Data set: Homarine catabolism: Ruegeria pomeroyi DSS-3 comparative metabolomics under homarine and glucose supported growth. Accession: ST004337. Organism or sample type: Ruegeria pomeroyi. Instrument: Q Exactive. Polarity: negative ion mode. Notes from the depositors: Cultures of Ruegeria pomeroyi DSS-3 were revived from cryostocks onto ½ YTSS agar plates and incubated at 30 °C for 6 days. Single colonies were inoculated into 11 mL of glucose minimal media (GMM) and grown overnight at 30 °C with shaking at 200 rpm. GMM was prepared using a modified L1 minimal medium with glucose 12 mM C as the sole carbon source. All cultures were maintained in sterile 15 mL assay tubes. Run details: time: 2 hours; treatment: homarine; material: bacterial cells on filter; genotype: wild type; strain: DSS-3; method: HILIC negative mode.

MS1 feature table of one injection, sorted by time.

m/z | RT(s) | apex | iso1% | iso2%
69.008 | 961 | 6.3e4 | - | -
216.089 | 962 | 4.4e4 | - | -
89.013 | 962 | 3.5e4 | - | -
91.021 | 963 | 1.3e5 | - | -
61.115 | 963 | 8.9e4 | - | -
101.034 | 963 | 4.5e4 | - | -
65.013 | 963 | 3.0e5 | - | -
149.046 | 963 | 1.1e5 | - | -
93.008 | 963 | 7.4e4 | - | -
66.009 | 964 | 1.5e5 | - | -
140.046 | 964 | 6.1e4 | - | -
100.003 | 964 | 4.4e4 | - | -
135.030 | 964 | 4.4e4 | - | -
135.067 | 964 | 4.2e4 | - | -
133.059 | 966 | 5.9e4 | - | -
61.004 | 967 | 5.8e4 | - | -
201.078 | 967 | 5.3e4 | - | -
117.091 | 967 | 5.1e4 | - | -
184.062 | 967 | 4.4e4 | - | -
191.093 | 967 | 3.7e4 | - | -
126.030 | 967 | 3.6e4 | - | -
180.957 | 969 | 4.5e4 | - | -
61.027 | 969 | 4.3e4 | - | -
144.974 | 970 | 6.5e4 | - | -
165.077 | 970 | 5.4e4 | - | -
94.003 | 970 | 4.3e4 | - | -
72.008 | 970 | 4.2e4 | - | -
114.018 | 971 | 8.6e4 | - | -
178.933 | 971 | 4.2e4 | - | -
96.976 | 972 | 2.4e5 | - | -
188.939 | 972 | 9.9e4 | - | -
174.946 | 972 | 3.6e4 | - | -
160.062 | 973 | 4.6e4 | - | -
174.067 | 973 | 4.2e4 | - | -
161.082 | 973 | 4.0e4 | - | -
178.061 | 973 | 4.0e4 | - | -
165.018 | 975 | 1.1e5 | - | -
139.974 | 975 | 3.7e4 | - | -
209.009 | 976 | 2.5e5 | - | -
103.039 | 978 | 3.7e4 | - | -
160.949 | 979 | 3.8e4 | - | -
135.030 | 979 | 3.4e4 | - | -
126.030 | 980 | 3.5e4 | - | -
134.071 | 981 | 7.7e4 | - | -
216.089 | 981 | 6.5e4 | - | -
138.030 | 981 | 6.4e4 | - | -
76.987 | 981 | 5.5e4 | - | -
89.013 | 981 | 5.2e4 | - | -
129.029 | 981 | 4.9e4 | - | -
135.019 | 981 | 4.0e4 | - | -
101.034 | 981 | 3.6e4 | - | -
174.078 | 981 | 3.5e4 | - | -
61.017 | 982 | 1.2e5 | - | -
123.901 | 982 | 3.4e4 | - | -
61.027 | 984 | 4.7e4 | - | -
152.917 | 984 | 3.8e4 | - | -
61.115 | 985 | 8.3e4 | - | -
74.992 | 988 | 6.5e4 | - | -
152.034 | 988 | 3.5e4 | - | -
66.009 | 988 | 1.7e5 | - | -
135.067 | 988 | 4.7e4 | - | -
98.035 | 988 | 3.7e4 | - | -
166.957 | 989 | 9.5e4 | - | -
166.061 | 989 | 5.3e4 | - | -
108.038 | 989 | 3.8e4 | - | -
90.009 | 990 | 9.7e4 | - | -
198.078 | 990 | 8.0e4 | - | -
61.003 | 990 | 5.8e4 | - | -
174.066 | 990 | 4.7e4 | - | -
135.030 | 990 | 4.4e4 | - | -
160.062 | 990 | 3.7e4 | - | -
238.889 | 990 | 3.4e4 | - | -
80.964 | 991 | 4.3e5 | - | -
130.040 | 991 | 1.5e5 | - | -
105.935 | 991 | 3.6e4 | - | -
129.055 | 992 | 4.2e4 | - | -
61.026 | 994 | 4.9e4 | - | -
214.081 | 995 | 1.5e5 | - | -
61.017 | 995 | 1.1e5 | - | -
61.017 | 997 | 2.3e5 | - | -
855.255 | 997 | 7.5e4 | - | -
123.901 | 997 | 3.7e4 | - | -
99.925 | 997 | 3.7e4 | - | -
96.968 | 998 | 2.5e5 | - | -
228.932 | 998 | 1.1e5 | - | -
133.013 | 999 | 4.0e4 | - | -
82.048 | 1000 | 3.6e4 | - | -
336.899 | 1000 | 3.6e4 | - | -
112.936 | 1001 | 1.5e5 | - | -
98.948 | 1001 | 1.3e5 | - | -
74.993 | 1001 | 7.8e4 | - | -
116.034 | 1001 | 4.8e4 | - | -
204.913 | 1002 | 6.8e4 | - | -
150.030 | 1002 | 4.2e4 | - | -
61.005 | 1002 | 3.7e4 | - | -
121.043 | 1003 | 3.5e4 | - | -
198.954 | 1004 | 3.8e4 | - | -
91.021 | 1006 | 1.3e5 | - | -
61.016 | 1007 | 1.2e5 | - | -
98.955 | 1008 | 4.3e4 | - | -
